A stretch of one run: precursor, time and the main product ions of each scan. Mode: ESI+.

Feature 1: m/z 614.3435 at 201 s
M/Z	norm. int.
323.041	3
333.159	5
364.980	4
391.884	4
408.846	4
419.924	7
436.207	3
437.476	5
486.255	4
496.203	4
539.895	3
547.112	4
572.883	3
614.349	100

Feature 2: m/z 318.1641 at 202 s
M/Z	norm. int.
195.134	24
233.076	94
238.944	66
263.003	59
263.079	30
293.168	58
315.164	100
315.660	80
316.040	42
316.169	88

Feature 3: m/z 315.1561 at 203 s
M/Z	norm. int.
214.008	28
232.936	19
233.072	24
256.268	38
256.931	20
257.096	25
267.007	39
271.121	30
277.099	40
281.197	23
283.039	27
293.138	37
305.099	24
315.156	100

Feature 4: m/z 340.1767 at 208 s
M/Z	norm. int.
202.138	93
218.097	53
220.139	54
252.182	90
294.123	100
297.074	59
301.034	51
304.072	50
309.137	49
311.108	56
315.307	60
320.147	68
320.920	83
325.200	55

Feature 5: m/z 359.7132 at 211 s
M/Z	norm. int.
202.113	100
217.130	48
220.144	33
240.109	30
247.109	47
262.120	47
287.146	42
292.194	36
298.958	28
312.111	42
322.203	48
324.228	37
337.170	46
338.683	53

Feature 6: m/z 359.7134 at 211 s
M/Z	norm. int.
174.072	16
202.102	25
216.122	100
217.127	49
218.129	16
234.962	17
243.995	27
248.106	23
249.121	27
251.964	26
321.120	16
337.170	17
337.665	32
338.177	32

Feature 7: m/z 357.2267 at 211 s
M/Z	norm. int.
184.134	27
202.108	73
216.126	100
250.155	19
250.946	14
278.135	16
282.961	13
298.200	14
311.121	13
315.660	17
321.144	14
323.238	17
339.020	18
339.212	17

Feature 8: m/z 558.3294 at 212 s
M/Z	norm. int.
195.113	20
226.147	13
263.138	100
264.146	24
313.043	12
359.097	20
360.187	71
361.191	47
364.112	18
364.984	14
418.919	14
472.249	15
486.376	13
499.260	17

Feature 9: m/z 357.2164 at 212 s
M/Z	norm. int.
174.077	14
202.107	35
216.122	100
217.134	10
225.080	11
233.067	11
245.151	9
263.161	13
295.072	9
303.143	9
305.014	9
306.158	15
324.216	9
337.170	30

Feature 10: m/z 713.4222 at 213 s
M/Z	norm. int.
213.143	11
216.123	100
217.131	22
285.174	12
298.196	60
324.211	13
348.037	12
376.007	12
408.919	15
434.696	12
492.047	15
499.303	21
615.195	19
641.221	11

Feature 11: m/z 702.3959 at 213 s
M/Z	norm. int.
267.160	29
319.216	21
356.903	37
422.929	27
430.000	22
457.657	27
459.146	35
527.018	29
543.998	41
572.601	27
577.805	27
602.830	22
647.098	22
702.399	100

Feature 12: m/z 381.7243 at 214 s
M/Z	norm. int.
183.151	92
189.127	55
196.089	71
210.012	100
249.117	57
269.127	66
283.157	45
289.077	64
306.155	53
321.070	45
337.171	52
348.074	51
349.068	47
359.187	80

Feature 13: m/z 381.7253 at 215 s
M/Z	norm. int.
183.154	100
188.102	65
199.116	48
211.060	46
229.154	46
240.023	57
252.087	51
266.968	50
284.137	50
308.114	54
332.953	49
347.124	43
348.084	60
359.182	68

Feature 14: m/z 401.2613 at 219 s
M/Z	norm. int.
177.110	68
218.114	86
221.110	100
226.983	59
240.109	55
253.154	49
273.039	59
275.083	45
276.845	54
296.986	55
328.986	51
362.981	52
388.132	48
391.195	54

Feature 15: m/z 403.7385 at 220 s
M/Z	norm. int.
183.098	43
243.116	43
246.997	43
267.050	37
269.969	34
298.930	41
304.955	52
313.004	40
326.949	39
333.030	35
373.180	33
381.192	100
381.854	37
394.214	35

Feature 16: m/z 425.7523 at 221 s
M/Z	norm. int.
168.137	60
198.042	62
211.056	79
256.091	71
261.158	77
261.935	74
262.124	60
272.144	100
295.188	91
310.009	63
315.193	65
366.841	76
391.140	81
419.227	88

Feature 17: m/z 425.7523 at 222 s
M/Z	norm. int.
177.111	67
192.979	85
193.084	58
239.065	75
259.051	58
264.142	58
331.180	85
343.045	75
346.101	74
367.259	76
384.955	95
389.059	75
403.713	57
419.227	100

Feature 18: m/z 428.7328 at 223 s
M/Z	norm. int.
202.109	19
228.091	22
268.823	18
277.024	22
289.961	20
291.959	23
301.123	17
332.190	17
332.910	27
353.001	15
411.359	16
425.723	20
426.224	34
428.728	100

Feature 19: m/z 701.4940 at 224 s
M/Z	norm. int.
421.048	7
448.861	7
474.790	8
477.902	7
500.167	7
523.305	7
525.420	10
529.014	7
554.812	7
565.360	11
572.920	7
634.939	8
686.450	7
701.498	100

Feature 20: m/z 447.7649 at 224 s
M/Z	norm. int.
188.102	52
220.097	91
258.128	71
277.096	58
278.085	54
284.139	60
316.955	100
321.129	70
325.107	52
349.981	63
350.945	72
359.983	62
410.180	52
419.220	66

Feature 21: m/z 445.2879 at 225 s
M/Z	norm. int.
240.121	61
242.984	63
245.153	60
251.074	49
281.060	57
302.968	43
306.148	87
308.886	47
337.168	46
345.019	41
393.030	69
395.246	50
425.219	100
436.221	49

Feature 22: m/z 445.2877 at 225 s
M/Z	norm. int.
187.005	82
203.105	64
240.112	98
243.112	72
245.116	62
256.019	78
305.158	71
326.195	62
403.223	81
407.050	69
425.224	100
425.738	71
433.189	85
437.229	63

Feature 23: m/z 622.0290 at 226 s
M/Z	norm. int.
285.232	11
316.830	13
337.115	10
364.868	8
413.134	13
444.998	8
469.166	10
475.993	10
477.994	12
485.955	11
508.607	13
586.920	10
587.906	9
622.034	100

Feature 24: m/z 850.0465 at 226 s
M/Z	norm. int.
273.895	7
281.176	8
302.136	9
464.811	7
558.068	9
584.404	7
611.977	7
615.063	7
693.715	7
699.004	7
736.958	7
768.506	7
808.000	100
808.991	14

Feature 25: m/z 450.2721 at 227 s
M/Z	norm. int.
177.115	62
256.948	37
266.956	66
268.993	36
327.048	38
327.897	51
332.924	38
337.062	53
415.006	39
425.218	44
425.719	50
427.229	48
447.230	93
447.737	100

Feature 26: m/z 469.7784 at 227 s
M/Z	norm. int.
167.067	80
218.094	68
231.102	56
251.918	65
260.960	51
261.941	49
265.084	47
310.108	52
363.023	48
367.095	50
369.924	100
425.226	62
447.238	56
447.968	58

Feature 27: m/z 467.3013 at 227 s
M/Z	norm. int.
177.113	100
205.997	39
217.078	42
220.969	36
221.138	44
253.141	38
277.089	46
294.904	50
305.090	48
319.003	35
331.159	39
353.164	53
356.886	52
359.245	36

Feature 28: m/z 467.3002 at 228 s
M/Z	norm. int.
177.109	55
199.130	69
210.146	64
211.134	59
220.145	57
277.084	65
282.918	91
350.195	100
353.996	59
366.905	60
424.985	58
431.007	58
462.524	60
463.253	98

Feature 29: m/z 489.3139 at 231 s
M/Z	norm. int.
221.145	55
239.148	56
326.898	56
341.177	62
341.981	58
344.010	58
350.816	69
374.941	59
375.201	66
386.881	91
391.046	75
395.037	64
418.970	57
469.245	100

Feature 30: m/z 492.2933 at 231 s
M/Z	norm. int.
210.123	74
235.071	89
240.110	68
251.961	74
261.130	58
267.989	61
287.175	60
327.204	77
331.166	67
354.171	75
396.841	67
435.217	100
463.258	69
490.242	63

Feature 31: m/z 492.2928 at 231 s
M/Z	norm. int.
240.110	100
284.133	65
321.238	61
325.023	74
337.164	55
365.146	56
371.145	56
385.269	57
391.187	61
409.941	56
427.248	60
429.979	67
463.244	57
464.228	72

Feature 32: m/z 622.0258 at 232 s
M/Z	norm. int.
169.006	11
243.117	12
366.944	11
367.154	12
422.945	16
450.120	11
462.066	13
472.805	12
480.974	14
503.526	12
514.851	11
540.003	22
575.444	12
622.025	100

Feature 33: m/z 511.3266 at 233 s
M/Z	norm. int.
188.103	92
254.964	66
257.990	52
287.150	54
333.915	75
339.773	52
347.186	53
359.103	65
363.986	53
369.143	60
399.866	66
410.945	78
493.269	100
507.494	67

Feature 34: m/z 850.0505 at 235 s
M/Z	norm. int.
514.488	14
520.786	11
540.168	11
559.950	14
563.429	18
617.365	12
657.890	11
666.015	11
702.943	11
746.263	13
798.549	12
808.001	100
808.467	12
809.006	18

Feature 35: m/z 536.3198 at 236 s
M/Z	norm. int.
199.114	72
239.117	72
266.172	67
271.051	67
305.160	75
311.231	67
382.961	67
391.182	68
426.149	71
478.336	100
479.248	74
494.069	67
507.284	85
523.285	94

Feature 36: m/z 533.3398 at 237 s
M/Z	norm. int.
177.112	100
263.142	55
267.175	48
283.168	52
292.009	53
333.176	53
349.180	88
352.863	50
376.193	56
377.126	48
435.214	60
463.254	67
466.286	51
507.482	64

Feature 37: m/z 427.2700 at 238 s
M/Z	norm. int.
202.108	9
234.067	8
234.973	10
235.089	12
235.118	100
236.124	14
240.024	12
244.915	9
253.895	9
262.045	10
300.162	11
322.970	8
348.999	11
369.012	8

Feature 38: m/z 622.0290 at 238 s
M/Z	norm. int.
353.960	11
367.958	8
380.815	9
464.089	8
477.975	9
501.907	9
506.726	9
513.991	9
539.999	14
544.307	9
545.030	9
558.016	16
576.310	10
622.026	100

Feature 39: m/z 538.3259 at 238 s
M/Z	norm. int.
177.115	100
199.135	87
295.026	58
305.093	61
306.963	53
312.954	60
326.207	67
344.139	67
403.254	60
423.920	79
430.983	64
535.232	50
535.277	50
535.794	91

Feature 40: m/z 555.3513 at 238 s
M/Z	norm. int.
177.114	100
188.917	29
199.123	47
221.138	37
285.956	34
289.913	28
300.787	33
326.989	32
341.230	28
357.963	28
383.059	35
388.456	44
390.907	34
481.267	45

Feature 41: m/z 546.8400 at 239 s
M/Z	norm. int.
177.114	78
283.171	81
309.073	82
341.044	91
342.799	79
355.881	90
364.025	90
431.941	78
435.075	85
440.200	100
463.258	80
485.285	78
543.305	86
544.315	83

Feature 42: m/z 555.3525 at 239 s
M/Z	norm. int.
175.095	91
210.113	74
219.115	69
221.136	67
222.137	72
272.972	72
309.194	82
365.905	80
389.129	77
407.157	66
447.693	66
479.233	70
480.259	100
484.538	65

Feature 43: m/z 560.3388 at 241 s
M/Z	norm. int.
179.119	71
239.144	66
258.965	84
303.150	100
327.156	69
334.047	75
342.179	76
355.125	93
417.081	62
445.097	64
500.954	68
557.313	78
557.811	98
558.304	95

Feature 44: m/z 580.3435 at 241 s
M/Z	norm. int.
188.098	67
210.128	76
221.139	99
232.124	74
243.126	61
244.960	83
283.172	76
362.445	63
380.040	68
422.802	85
429.053	72
463.009	73
507.284	100
551.324	67

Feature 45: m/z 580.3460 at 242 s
M/Z	norm. int.
177.116	56
221.136	70
273.209	60
290.910	53
302.888	49
309.059	51
326.896	92
340.145	56
392.973	46
404.847	66
411.798	86
479.244	100
483.536	48
560.041	68

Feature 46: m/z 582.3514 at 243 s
M/Z	norm. int.
164.063	39
331.946	31
339.215	33
345.134	32
349.176	67
428.861	48
446.010	38
469.144	62
488.919	33
496.660	45
512.225	33
522.965	42
579.819	93
580.318	100

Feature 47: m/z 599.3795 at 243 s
M/Z	norm. int.
219.119	58
265.168	58
354.002	68
366.044	61
371.219	75
377.208	59
397.243	59
469.967	65
477.371	80
480.487	59
482.907	100
517.153	76
542.301	65
597.032	69

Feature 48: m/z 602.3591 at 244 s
M/Z	norm. int.
188.099	67
203.142	100
221.140	66
246.944	73
271.026	61
311.188	55
375.209	67
406.925	55
437.232	62
456.010	55
461.216	57
479.255	67
508.884	55
572.302	60

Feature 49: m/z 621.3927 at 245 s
M/Z	norm. int.
174.981	45
177.113	44
186.116	52
199.119	43
215.080	50
221.134	100
223.149	57
243.119	48
303.079	56
309.204	42
365.055	47
435.221	61
440.340	52
583.013	49

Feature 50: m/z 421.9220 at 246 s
M/Z	norm. int.
189.040	69
215.136	59
221.167	100
240.113	81
249.117	80
263.113	89
277.075	72
291.160	57
320.217	84
323.017	61
324.080	61
344.905	68
349.172	77
402.973	64

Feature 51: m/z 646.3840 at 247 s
M/Z	norm. int.
199.122	71
212.130	71
232.136	59
239.150	63
267.061	55
343.180	53
436.967	65
460.911	100
463.258	61
470.991	54
480.452	58
483.389	65
507.263	55
612.851	84

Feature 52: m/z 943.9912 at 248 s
M/Z	norm. int.
241.130	14
246.105	19
281.166	19
406.986	14
488.654	13
579.043	25
607.290	16
620.147	12
702.575	14
770.115	15
776.214	13
859.622	15
935.209	16
943.995	100

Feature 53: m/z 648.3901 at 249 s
M/Z	norm. int.
219.119	56
261.100	66
357.003	77
374.943	63
399.113	75
418.173	67
423.893	59
425.155	61
498.525	56
510.491	61
518.931	61
560.033	78
645.345	77
645.878	100

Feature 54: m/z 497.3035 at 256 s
M/Z	norm. int.
178.144	77
217.101	57
233.071	60
289.915	72
309.190	60
349.183	82
380.184	57
392.196	60
395.486	58
451.991	62
455.193	100
455.417	82
481.275	59
481.928	79

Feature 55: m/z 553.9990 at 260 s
M/Z	norm. int.
177.130	100
178.119	44
199.952	59
221.154	46
243.033	57
339.165	54
353.946	46
372.703	58
376.198	61
398.760	46
438.235	49
441.743	53
451.482	45
551.301	59

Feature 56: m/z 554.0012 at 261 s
M/Z	norm. int.
210.111	71
239.153	82
254.153	72
265.162	71
292.957	60
306.165	68
326.201	61
326.996	61
399.008	68
453.152	70
481.265	69
507.297	76
528.650	100
552.309	74

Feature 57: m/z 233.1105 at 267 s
M/Z	norm. int.
188.142	4
204.129	4
233.113	100

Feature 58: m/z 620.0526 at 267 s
M/Z	norm. int.
176.101	76
190.117	98
283.114	76
309.188	60
328.667	63
340.881	86
373.119	58
374.893	59
470.898	58
477.999	68
481.262	57
483.201	66
570.267	57
584.984	100

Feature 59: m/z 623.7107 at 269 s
M/Z	norm. int.
184.097	10
287.060	9
337.114	8
394.955	8
398.235	9
408.001	8
444.050	12
478.927	8
494.797	8
509.028	9
540.000	8
586.933	10
621.225	10
622.032	100

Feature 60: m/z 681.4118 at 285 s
M/Z	norm. int.
168.104	26
177.113	100
189.109	34
214.050	25
218.108	27
219.122	35
221.136	53
265.171	44
353.231	28
393.216	32
400.378	32
481.252	32
551.294	32
657.366	38

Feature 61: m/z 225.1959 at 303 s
M/Z	norm. int.
191.004	12
195.106	7
200.167	10
225.198	100

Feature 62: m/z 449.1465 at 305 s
M/Z	norm. int.
175.012	6
202.102	3
213.156	3
225.190	7
227.055	3
254.979	6
260.994	4
275.095	4
331.134	3
337.022	100
338.025	14
359.024	3
393.088	46
394.089	6

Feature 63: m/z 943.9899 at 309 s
M/Z	norm. int.
291.155	22
439.371	16
462.287	16
489.986	20
490.195	17
534.115	16
543.570	16
547.066	18
580.971	22
675.737	23
746.916	18
765.069	16
942.159	18
943.992	100

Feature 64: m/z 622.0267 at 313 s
M/Z	norm. int.
199.089	14
256.981	21
381.095	13
391.066	15
406.486	17
407.035	15
414.966	16
436.105	14
476.029	15
476.267	15
525.293	22
532.286	14
540.015	23
622.022	100

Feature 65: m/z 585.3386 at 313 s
M/Z	norm. int.
202.105	59
216.123	20
270.984	11
284.190	10
321.065	10
324.213	39
337.871	10
349.186	10
355.197	12
371.217	100
372.224	38
416.225	15
465.096	10
585.333	23

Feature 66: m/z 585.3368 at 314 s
M/Z	norm. int.
189.083	7
202.109	33
216.122	69
217.122	13
284.177	9
324.215	49
325.221	12
331.183	12
350.232	6
371.218	100
372.216	25
373.224	10
389.960	7
397.243	10

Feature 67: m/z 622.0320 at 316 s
M/Z	norm. int.
219.942	15
224.104	15
248.102	15
258.985	18
310.748	14
331.955	17
340.161	19
427.140	15
494.914	17
496.974	14
533.009	15
540.002	25
558.017	17
622.024	100

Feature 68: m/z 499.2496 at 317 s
M/Z	norm. int.
252.131	15
268.889	13
273.154	17
274.890	12
300.169	16
323.225	13
327.993	13
395.205	11
400.169	11
411.661	14
462.969	12
496.238	14
497.044	16
499.249	100

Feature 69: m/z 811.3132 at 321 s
M/Z	norm. int.
409.165	23
410.163	4
425.136	100
426.140	24
427.133	9

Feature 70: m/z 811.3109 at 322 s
M/Z	norm. int.
409.163	20
425.137	100
426.140	20
427.139	13

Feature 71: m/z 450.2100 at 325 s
M/Z	norm. int.
188.139	29
238.085	16
267.087	22
282.866	19
297.813	15
301.072	21
330.165	95
350.297	15
375.189	14
376.218	14
390.192	100
391.195	25
394.037	20
432.391	14

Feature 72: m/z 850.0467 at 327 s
M/Z	norm. int.
256.021	13
287.148	12
299.068	16
397.037	15
425.150	17
465.169	15
529.361	17
537.135	14
547.035	12
672.033	14
701.173	12
718.942	14
808.000	100
809.000	12

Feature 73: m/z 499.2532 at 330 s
M/Z	norm. int.
221.150	10
227.023	8
268.921	6
305.975	6
307.113	6
314.730	7
324.969	7
350.165	6
353.197	7
363.997	11
381.892	6
387.477	11
396.997	9
499.255	100

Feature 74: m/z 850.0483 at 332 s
M/Z	norm. int.
183.073	15
287.958	20
307.144	16
316.154	21
405.006	16
462.162	20
473.305	16
488.174	17
548.977	19
553.192	15
564.127	14
759.211	15
808.005	100
809.002	37

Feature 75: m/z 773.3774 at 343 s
M/Z	norm. int.
175.012	6
261.097	5
275.073	10
331.132	100
332.132	20
348.924	5
365.076	6
387.193	46
388.200	22
409.175	23
462.531	6
469.457	6
550.993	6
616.454	7

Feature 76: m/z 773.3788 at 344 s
M/Z	norm. int.
331.129	100
332.133	20
334.961	7
385.102	6
387.194	61
388.195	16
409.180	15
426.297	6
452.991	6
461.215	7
472.805	6
481.266	7
624.939	6
699.185	6

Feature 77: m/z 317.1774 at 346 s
M/Z	norm. int.
189.126	7
196.964	6
197.984	9
202.109	12
211.994	8
216.123	26
217.123	18
219.173	100
220.184	10
228.039	7
234.974	12
235.911	10
245.066	7
297.060	7

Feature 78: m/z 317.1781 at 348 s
M/Z	norm. int.
181.981	9
202.106	11
204.149	13
216.126	14
219.173	100
220.171	30
243.015	9
254.051	18
254.247	14
255.214	8
260.037	9
285.176	18
298.211	13
304.030	15

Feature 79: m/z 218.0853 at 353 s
M/Z	norm. int.
185.013	100
216.126	70

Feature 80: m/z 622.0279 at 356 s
M/Z	norm. int.
211.127	13
240.178	14
310.205	12
325.049	11
357.225	12
363.210	13
419.985	15
450.098	13
450.750	13
502.235	15
557.592	14
562.253	17
562.978	13
622.035	100

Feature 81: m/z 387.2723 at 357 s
M/Z	norm. int.
199.087	11
234.968	10
240.973	10
251.173	11
253.149	11
256.943	10
257.224	16
275.067	11
277.138	16
285.180	12
312.829	11
322.679	14
331.118	13
387.270	100

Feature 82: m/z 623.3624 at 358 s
M/Z	norm. int.
250.143	51
262.156	74
327.253	70
335.055	78
365.031	85
375.963	59
445.135	60
457.995	51
502.232	100
522.099	65
540.004	87
551.302	57
562.268	79
585.531	76

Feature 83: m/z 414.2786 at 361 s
M/Z	norm. int.
209.161	3
210.132	3
225.035	4
237.127	100
237.182	4
238.131	19
315.175	56
316.177	7

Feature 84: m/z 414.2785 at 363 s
M/Z	norm. int.
181.094	6
181.113	4
183.122	3
184.124	3
195.109	3
237.128	100
238.130	32
285.060	3
315.174	54
316.177	15
321.831	4
371.416	4
412.184	5

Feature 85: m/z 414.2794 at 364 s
M/Z	norm. int.
208.087	3
209.139	6
237.127	100
238.132	11
257.035	3
315.175	36
316.182	10

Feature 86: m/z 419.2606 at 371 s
M/Z	norm. int.
164.988	7
185.113	7
210.114	6
245.133	10
276.956	7
293.160	6
303.142	6
321.130	6
323.157	9
335.121	9
336.152	7
357.157	6
389.247	11
419.265	100

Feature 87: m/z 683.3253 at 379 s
M/Z	norm. int.
196.120	3
270.916	3
306.030	3
317.186	3
367.182	3
397.275	3
403.973	3
449.375	3
454.771	3
489.071	3
513.030	3
607.004	3
611.079	3
683.324	100

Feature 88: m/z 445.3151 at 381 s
M/Z	norm. int.
221.089	5
256.127	5
258.949	6
269.004	5
277.184	5
278.926	6
314.050	6
331.201	5
340.220	6
346.176	5
362.191	16
365.991	5
410.875	6
445.311	100

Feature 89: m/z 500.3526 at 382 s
M/Z	norm. int.
189.046	18
249.132	28
251.139	14
267.137	45
281.190	16
311.190	17
315.153	14
322.214	13
342.083	14
366.854	14
401.246	100
402.256	34
447.087	13
448.119	15

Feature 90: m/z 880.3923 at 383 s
M/Z	norm. int.
277.824	12
299.244	10
337.212	16
407.069	10
535.954	12
572.392	11
595.416	12
640.294	10
642.729	12
790.362	14
820.367	39
821.371	19
824.392	11
880.400	100

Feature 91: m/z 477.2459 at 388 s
M/Z	norm. int.
212.142	5
219.012	7
230.035	8
286.080	7
301.123	7
306.980	6
323.250	5
348.134	5
350.233	5
378.863	6
397.185	34
398.187	6
428.309	5
477.245	100

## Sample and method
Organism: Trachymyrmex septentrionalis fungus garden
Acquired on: maXis
Sample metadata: extract: dichloromethane/methanol; material: fungus garden; method: C18 reversed phase, ESI, maXis Q-TOF
Project: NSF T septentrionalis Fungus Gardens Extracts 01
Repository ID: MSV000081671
